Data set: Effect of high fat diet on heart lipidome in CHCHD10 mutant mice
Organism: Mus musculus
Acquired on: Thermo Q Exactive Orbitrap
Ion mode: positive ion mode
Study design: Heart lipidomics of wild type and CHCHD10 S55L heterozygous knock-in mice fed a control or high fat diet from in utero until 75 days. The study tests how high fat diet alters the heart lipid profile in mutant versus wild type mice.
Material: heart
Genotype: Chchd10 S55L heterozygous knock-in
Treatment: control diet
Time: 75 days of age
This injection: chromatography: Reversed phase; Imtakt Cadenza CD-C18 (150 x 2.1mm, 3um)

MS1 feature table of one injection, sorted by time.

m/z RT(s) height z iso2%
398.2403 198 3.1e5 - -
435.3318 199 2.4e5 - -
331.0013 199 2.2e5 - -
505.4105 200 2.7e5 - -
412.3048 203 1.1e6 1 -
344.2789 207 7.9e5 1 -
605.2362 210 3.4e5 1 9
583.2543 211 3.6e6 1 8
343.2950 213 3.9e5 1 -
288.2528 220 2.7e6 1 2
388.3052 220 1.5e6 1 3
387.1925 225 3.3e6 1 3
425.1483 225 1.1e6 1 7
432.2504 225 8.7e5 1 3
409.1744 225 5.3e5 1 4
488.3130 225 3.7e5 1 5
613.4389 225 3.4e5 1 7
404.2190 225 2.8e5 1 -
331.1301 225 2.0e5 1 -
370.2949 234 1.1e6 1 3
304.2995 236 3.3e5 1 -
430.2737 239 3.2e6 1 6
414.3209 245 2.3e6 1 4
392.2539 247 1.1e6 1 3
493.3745 247 7.9e5 1 4
396.3105 248 4.0e5 1 4
730.5302 255 2.2e5 1 23
583.2546 256 1.4e6 1 8
570.2823 257 1.7e6 1 6
592.2642 257 2.0e5 1 -
478.3212 258 1.4e6 1 6
686.5042 258 2.6e5 1 -
542.3235 263 1.1e6 1 6
642.4780 263 2.6e5 1 -
440.3364 264 2.4e6 1 4
361.2731 266 4.2e6 1 3
621.3026 266 3.4e6 1 8
643.2845 266 1.5e6 1 7
603.2921 266 1.3e6 1 7
638.3291 266 7.7e5 1 7
665.2663 266 4.0e5 1 -
659.2531 266 3.8e5 1 10
432.1912 266 3.5e5 1 -
464.3365 266 2.4e5 1 -
280.2630 267 1.5e6 1 2
298.2736 267 1.0e6 1 2
598.4519 267 2.3e5 1 -
437.3732 268 3.6e5 1 5
546.2821 268 3.2e5 1 -
337.2732 273 7.2e5 1 3
597.3030 273 4.0e5 1 8
619.2850 273 2.1e5 1 -
522.2823 275 2.2e5 1 -
372.3097 281 2.0e6 1 3
468.3080 281 4.0e5 1 4
518.3238 284 1.0e6 1 7
310.2347 285 2.4e6 1 2
326.2087 285 2.8e5 1 6
371.3260 294 2.6e5 1 -
416.3361 297 4.3e6 1 4
337.2730 297 1.4e6 1 2
509.2869 297 4.6e5 1 -
472.3412 297 4.4e5 1 -
531.2690 297 3.4e5 1 -
393.2969 297 2.6e5 - -
844.5974 299 4.4e5 1 -
516.3043 299 2.5e5 1 -
551.3302 299 2.2e5 - -
606.2942 300 2.7e6 1 11
468.3076 300 2.5e6 1 4
363.2884 300 1.1e6 1 -
422.3255 300 1.1e6 1 -
623.3177 300 7.9e5 1 -
624.4664 300 7.3e5 - -
652.2917 300 3.6e5 1 -
645.3004 301 3.7e5 1 -
605.3072 301 2.2e5 - -
675.2989 301 2.1e5 - -
398.3256 302 3.3e6 1 3
550.3264 302 2.2e5 - -
800.5707 303 5.8e5 1 19
756.5448 307 9.0e5 1 13
572.2970 307 3.4e5 1 -
371.1616 308 2.7e5 - -
468.3887 308 2.2e5 1 -
655.3144 309 1.0e6 1 9
798.5546 309 2.0e5 - -
332.3302 310 1.2e6 1 -
509.2861 310 3.3e5 - -
491.2759 310 2.5e5 1 -
340.3201 310 2.4e5 - -
712.5186 312 1.6e6 1 15
258.2785 312 3.2e5 - -
892.5104 312 2.2e5 - -
590.3202 313 4.1e6 1 7
606.2940 313 1.7e6 1 6
1087.6689 313 1.4e6 1 28
1051.5756 313 9.7e5 1 -
1111.6676 313 9.2e5 1 -
564.2483 313 9.0e5 1 -
